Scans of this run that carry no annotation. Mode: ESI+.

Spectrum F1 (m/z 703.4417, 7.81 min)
98.9818 43
135.1125 43
143.0146 51
149.1324 51
151.1099 42
160.8561 44
161.1100 46
173.0764 60
175.1471 73
185.1207 56
193.1279 42
195.1355 44
201.0689 62
204.0973 132
219.0728 53
219.1103 56
229.1530 999
230.1516 132
251.1161 47
279.2277 147
293.2112 67
332.1556 66
338.2632 69
348.2848 132
349.2893 151
350.2823 55
353.2672 67
377.2656 134
378.2639 86
423.2766 50
700.3553 63

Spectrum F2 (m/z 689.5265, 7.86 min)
331.2210 44
332.2221 31
335.2533 210
336.2560 34
377.2630 999
378.2666 230
379.2693 42

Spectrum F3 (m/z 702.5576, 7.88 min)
348.2833 999
349.2880 163
377.2625 417
378.2671 114

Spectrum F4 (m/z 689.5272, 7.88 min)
331.2215 55
332.2256 61
333.2250 20
335.2514 213
336.2564 48
377.2620 999
378.2661 258
379.2620 25

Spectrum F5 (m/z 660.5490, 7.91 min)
137.1327 124
177.0539 61
196.1313 68
211.0524 50
223.1457 65
231.1726 51
287.1958 71
294.1586 55
303.1418 70
331.2256 143
332.2192 137
333.0100 72
335.2462 138
336.2448 63
347.2494 134
348.2820 999
349.2917 177
360.1946 49
370.2031 58
377.2568 53
474.2598 50
475.2508 62
493.4112 56
502.3612 56
625.4261 55
641.4127 49
643.4150 70
643.4609 49
658.4158 110

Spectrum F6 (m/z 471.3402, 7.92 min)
83.0098 59
97.1019 53
109.0969 100
149.0871 53
151.1044 49
165.1253 45
172.1239 48
176.1100 49
177.9954 53
185.0742 67
213.0823 55
281.2231 53
321.2739 999
322.2816 320
471.3368 685

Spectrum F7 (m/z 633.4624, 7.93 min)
87.0472 37
97.0666 36
120.0916 38
121.0598 32
223.2026 34
225.1647 40
236.1221 39
250.1783 32
262.2113 34
277.2140 54
282.1597 33
312.1282 38
319.2231 210
320.2307 41
321.2347 32
323.1930 38
335.2520 41
337.1560 34
337.2296 999
338.2367 303
339.2505 47
349.2044 48
353.2315 57
445.3722 32
601.4194 33
630.4208 57
631.4443 82
633.4618 143

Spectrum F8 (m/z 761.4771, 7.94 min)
97.1046 47
152.1123 35
165.1232 41
177.1075 66
182.0782 38
184.0709 51
195.1313 35
205.1855 41
249.1765 36
320.3015 42
348.2851 55
366.2238 49
431.3511 52
449.2938 36
449.3584 36
460.3403 44
461.3634 43
463.2803 65
464.2656 37
475.2086 39
505.2126 38
618.4321 46
664.4271 114
665.4117 60
744.4609 40
761.4802 999

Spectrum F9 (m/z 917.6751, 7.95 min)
174.0273 57
177.0493 76
177.1067 63
191.1052 63
195.1438 56
321.2698 105
328.2513 80
329.2533 64
397.3376 51
411.3062 53
449.2529 64
462.2657 121
470.2733 158
470.3323 999
471.3084 278
471.3438 257
475.9608 65
479.2780 61
639.3283 51

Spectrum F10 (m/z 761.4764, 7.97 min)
89.0626 33
115.0563 28
115.0774 32
119.0848 52
147.1039 39
147.1242 32
161.1182 28
166.0547 28
184.0704 81
197.1255 35
209.1288 29
251.1267 41
281.2487 30
284.8134 31
313.2159 34
313.2480 36
331.1859 33
335.2551 31
345.0924 38
409.3595 33
461.2856 29
664.3935 72
664.4278 51
717.4609 62
743.4667 47
743.5071 38
761.4770 999

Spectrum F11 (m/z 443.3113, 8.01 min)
81.0678 32
95.0840 78
105.0719 23
107.0864 24
109.0993 66
119.0854 36
121.1014 44
123.0804 41
123.1203 27
133.1005 21
135.1180 45
136.0724 27
137.0985 24
149.0952 316
149.1329 33
150.0657 44
150.0992 54
151.0740 999
152.0781 132
159.0829 21
159.1138 23
163.1115 29
165.0877 55
173.1295 26
176.0810 24
177.0902 146
177.1234 21
187.1484 23
189.0877 32
189.1216 32
190.0906 23
191.1053 259
192.1087 36
203.1038 23
205.1192 173
206.1238 44

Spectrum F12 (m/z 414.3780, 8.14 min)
91.0545 28
95.0827 29
103.0579 30
105.0710 67
121.0979 35
135.1138 29
146.0972 28
147.1172 45
149.0941 999
149.1299 55
150.0990 158
151.0749 113
151.1014 25
155.0842 36
161.1287 72
163.0692 31
165.0892 31
173.0920 31
174.1046 148
175.1073 216
176.1157 27
189.0787 35
189.1253 633
190.1263 86
191.1075 29
203.1434 60
203.1756 42
204.1171 28
273.2120 27
315.2528 31

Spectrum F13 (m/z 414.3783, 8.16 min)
85.0318 38
85.0578 29
93.0728 49
105.0702 33
107.0437 29
107.0652 39
107.0887 29
109.1077 39
115.0499 38
119.0865 36
137.0947 29
142.0766 32
149.0950 999
150.0936 66
151.0757 130
152.0840 27
160.0860 38
163.1109 46
174.1030 154
175.1129 135
177.0930 29
188.1235 30
189.1244 709
189.1610 35
190.1258 149
203.1429 87
217.1171 50
227.1443 30
229.1521 29
231.9715 30
232.1390 29

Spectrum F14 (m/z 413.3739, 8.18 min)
93.0685 60
109.0713 39
121.0662 41
121.1005 50
122.0575 38
135.0782 86
149.0950 999
149.1318 41
150.0656 38
150.0996 170
151.0751 133
160.0867 37
163.0704 44
164.1093 50
174.1015 124
175.1138 93
187.1144 41
188.1161 66
189.0938 46
189.1256 523
190.1313 73
191.1039 133
201.0915 42
201.1172 41
203.1023 44
203.1431 139
206.1288 43
231.1370 44
250.1226 39

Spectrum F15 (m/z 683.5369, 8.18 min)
110.0703 46
163.1494 48
164.1404 37
177.1015 46
178.1128 42
190.1111 47
278.2210 45
317.1917 39
325.2683 46
329.1001 38
350.2054 46
353.2627 999
354.2654 115
355.2718 70
356.2737 45
379.2763 106
386.2475 45
388.1936 38
393.1042 37
665.3459 46
667.0454 41

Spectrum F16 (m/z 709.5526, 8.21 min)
133.0883 20
143.1134 29
177.1122 21
349.2082 32
349.2693 29
350.2743 26
353.2213 51
353.2635 999
354.2655 194
355.2718 28
371.1682 22
377.2684 121
378.2675 31
379.2231 28
379.2776 763
380.2760 126
381.2794 22

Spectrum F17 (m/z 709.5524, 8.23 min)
115.0746 28
124.0407 23
133.0825 37
149.1361 42
161.1198 38
165.0848 26
173.1392 24
244.1358 28
263.1892 24
271.1716 24
303.1587 23
306.1024 25
318.1830 24
331.2178 29
332.9716 24
333.2388 32
339.2581 24
343.1524 27
345.0538 25
349.2679 51
350.2151 27
350.2733 47
351.2456 47
351.7258 25
353.2636 999
354.2641 197
374.2322 24
377.2635 137
378.2581 54
379.1796 27
379.2788 687
380.2820 215
381.2872 52
441.2388 25
693.4357 29

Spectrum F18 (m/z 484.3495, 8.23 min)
98.0574 50
127.1301 59
151.1463 52
165.0916 72
186.0722 95
187.0735 54
321.2725 999
322.2713 140
323.2881 95
332.2827 48
375.1681 69
469.3100 54
481.3586 76
484.3438 843

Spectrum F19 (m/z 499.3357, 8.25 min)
93.0747 49
98.0607 48
173.1351 51
199.0681 47
213.1180 63
227.0988 78
307.2621 58
365.1778 51
384.1420 55
481.3286 86
482.3498 67
483.3522 86
497.3235 59
497.3625 65
499.3374 999

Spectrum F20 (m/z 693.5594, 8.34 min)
337.2681 999
338.2726 197
379.2786 575
380.2822 141
381.2877 28

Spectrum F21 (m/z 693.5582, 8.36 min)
337.2681 999
338.2713 208
339.2715 26
377.2629 24
379.2784 618
380.2826 118
381.2868 25

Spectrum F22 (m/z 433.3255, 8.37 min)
97.0251 69
109.0642 220
124.1200 58
126.1055 47
137.0244 88
137.0583 825
149.0963 200
150.0624 56
159.0795 148
161.0546 81
161.0881 53
163.0725 81
169.0288 62
173.0934 53
175.0715 53
176.0737 61
177.0888 999
178.0856 71
179.1030 62
179.1772 60
187.1212 51
189.1229 50
191.1050 382
192.1062 67
203.1740 56
205.1174 181
262.0838 50
327.2064 48
386.3117 55
414.3033 117
420.2628 46
431.3122 49

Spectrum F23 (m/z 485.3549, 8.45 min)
150.0428 48
159.1269 50
188.0310 54
188.0620 62
307.7957 44
483.3764 65
485.3584 999

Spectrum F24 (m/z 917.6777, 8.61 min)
103.0692 58
173.0142 219
182.0753 51
204.0726 68
205.1314 48
273.2054 63
295.2216 56
311.2408 53
417.1868 54
455.3069 999
456.3030 337
457.2805 71
483.2991 175
485.3659 81
591.4433 54

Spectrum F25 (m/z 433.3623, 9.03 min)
135.0799 59
150.0721 62
151.0465 122
151.0751 999
152.0846 102
153.0767 63
165.0920 72
171.0134 67
275.1096 74
343.2974 69
345.2431 55

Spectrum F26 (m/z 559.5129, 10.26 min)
285.1929 49
559.5150 999

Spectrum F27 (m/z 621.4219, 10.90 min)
104.9919 445
117.0914 883
138.9022 486
176.0688 581
216.9205 999
236.0308 424
334.9608 486
352.3187 438
560.5011 445

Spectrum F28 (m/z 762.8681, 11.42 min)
115.0737 238
117.0911 224
157.1026 307
157.1199 235
175.1347 210
186.1247 641
206.1447 250
215.1485 491
216.9243 273
233.1734 446
244.1622 474
247.8325 479
267.1702 632
273.1846 500
302.2054 454
305.8679 392
325.2139 247
331.2262 449
380.2467 252
408.2520 301
409.2655 235
409.7650 317
438.2855 784
438.7799 272
447.2868 358
467.3057 999
467.8198 278
488.8869 218
495.3277 276
496.3325 408
496.8311 398
525.3419 227
554.8717 392
563.3770 380
621.4084 283
679.4456 242

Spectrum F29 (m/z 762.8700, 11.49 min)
87.0427 155
117.0917 189
157.1262 191
175.1297 289
186.1221 259
197.1151 199
215.1472 302
216.9269 210
226.9442 200
233.1688 246
244.1620 352
247.8290 224
248.1619 209
255.1587 237
267.1770 392
273.1862 226
302.2002 340
313.1977 181
325.2164 228
331.2340 156
351.2270 156
409.2649 495
409.7589 176
420.8781 287
438.2879 321
447.2891 258
467.3034 596
496.3209 999
505.3254 227
525.8475 151
554.3616 162
563.3499 210
564.3819 150
583.3992 276
679.4417 200
737.4935 372

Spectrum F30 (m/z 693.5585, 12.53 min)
90.9785 63
115.0337 58
132.9893 45
216.9165 47
226.9494 93
255.1524 48
285.1070 45
313.2772 44
353.2666 97
354.0216 42
693.5571 999

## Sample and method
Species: Mus musculus
MS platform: maXis
Preparation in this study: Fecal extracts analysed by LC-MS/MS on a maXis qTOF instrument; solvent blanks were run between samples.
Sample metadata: time: before antibiotics; material: feces; method: maXis qTOF, LC-MS/MS; treatment: antibiotics (ampicillin, vancomycin, neomycin, metronidazole) and bile acid gavage
Project: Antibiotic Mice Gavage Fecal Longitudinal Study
